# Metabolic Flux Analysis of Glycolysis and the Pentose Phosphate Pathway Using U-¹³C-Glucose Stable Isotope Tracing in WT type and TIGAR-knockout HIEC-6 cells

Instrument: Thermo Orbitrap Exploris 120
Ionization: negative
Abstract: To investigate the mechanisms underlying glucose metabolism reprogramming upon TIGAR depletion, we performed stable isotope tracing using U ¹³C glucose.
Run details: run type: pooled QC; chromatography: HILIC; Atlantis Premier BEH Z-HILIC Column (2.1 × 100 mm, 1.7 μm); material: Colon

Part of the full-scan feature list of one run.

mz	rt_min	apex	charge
882.691	5.77	9.2e4	1
450.839	5.77	7.2e4	-
416.794	5.77	7.1e4	-
451.789	5.77	6.8e4	-
904.673	5.77	5.6e4	-
668.772	5.77	4.4e4	-
872.698	5.77	4.3e4	-
820.648	5.77	3.8e4	1
560.800	5.77	3.7e4	-
627.257	5.77	3.3e4	-
796.707	5.77	2.9e4	-
658.777	5.77	2.9e4	2
892.718	5.77	2.8e4	-
567.278	5.77	2.7e4	-
610.287	5.77	2.5e4	-
841.631	5.77	2.5e4	-
711.819	5.77	2.3e4	-
676.245	5.77	2.2e4	-
802.684	5.77	2.2e4	-
784.714	5.78	1.1e5	1
686.738	5.78	9.2e4	-
709.715	5.78	7.7e4	-
602.712	5.78	6.8e4	-
772.758	5.78	6.8e4	-
905.671	5.78	5.5e4	-
570.797	5.78	5.3e4	-
458.947	5.78	5.2e4	-
807.693	5.78	5.2e4	1
806.695	5.78	4.9e4	-
722.671	5.78	4.0e4	-
766.749	5.78	3.9e4	-
624.695	5.78	3.9e4	-
886.703	5.78	3.7e4	-
819.650	5.78	3.4e4	-
699.689	5.78	3.3e4	-
794.742	5.78	3.0e4	-
939.608	5.78	2.9e4	-
690.756	5.78	2.8e4	-
625.186	5.78	2.7e4	-
968.712	5.78	2.7e4	-
927.655	5.78	2.6e4	-
582.753	5.78	2.4e4	-
670.266	5.78	2.4e4	-
703.708	5.78	2.4e4	-
921.639	5.78	2.3e4	-
400.979	5.78	8.6e4	-
674.781	5.78	7.9e4	-
480.929	5.78	7.1e4	-
914.898	5.78	6.2e4	-
591.860	5.78	5.8e4	-
605.732	5.78	5.4e4	-
870.734	5.78	4.7e4	-
721.673	5.78	3.8e4	-
774.859	5.78	3.7e4	-
708.718	5.78	3.6e4	-
623.696	5.78	3.5e4	-
484.776	5.78	3.0e4	-
743.655	5.78	2.8e4	-
710.821	5.78	2.6e4	-
493.884	5.78	2.5e4	-
592.779	5.78	2.3e4	-
492.885	5.78	2.2e4	-
902.940	5.79	1.5e5	-
937.878	5.79	1.4e5	1
700.980	5.79	1.4e5	-
588.761	5.79	1.4e5	-
718.944	5.79	1.2e5	-
719.942	5.79	1.2e5	1
924.922	5.79	9.2e4	-
838.899	5.79	8.8e4	-
936.879	5.79	8.2e4	-
1000.919	5.79	7.0e4	-
578.906	5.79	6.5e4	-
1034.855	5.79	6.3e4	-
959.857	5.79	6.2e4	-
927.023	5.79	5.8e4	-
722.963	5.79	5.7e4	-
1012.875	5.79	5.5e4	-
646.963	5.79	5.2e4	-
811.441	5.79	4.6e4	-
559.001	5.79	4.4e4	-
663.024	5.79	4.1e4	-
744.653	5.79	3.9e4	-
590.862	5.79	3.7e4	-
503.738	5.79	2.8e4	-
420.825	5.79	2.6e4	-
621.966	5.80	7.6e4	-
603.002	5.80	7.6e4	-
826.946	5.80	7.5e4	-
620.967	5.80	7.5e4	-
580.917	5.80	7.4e4	-
1022.901	5.80	7.2e4	-
643.956	5.80	5.5e4	-
622.963	5.80	5.1e4	-
579.026	5.80	4.8e4	-
1014.869	5.80	4.6e4	-
404.094	5.80	4.3e4	-
678.893	5.80	4.0e4	-
798.850	5.80	3.7e4	-
628.953	5.80	3.0e4	-
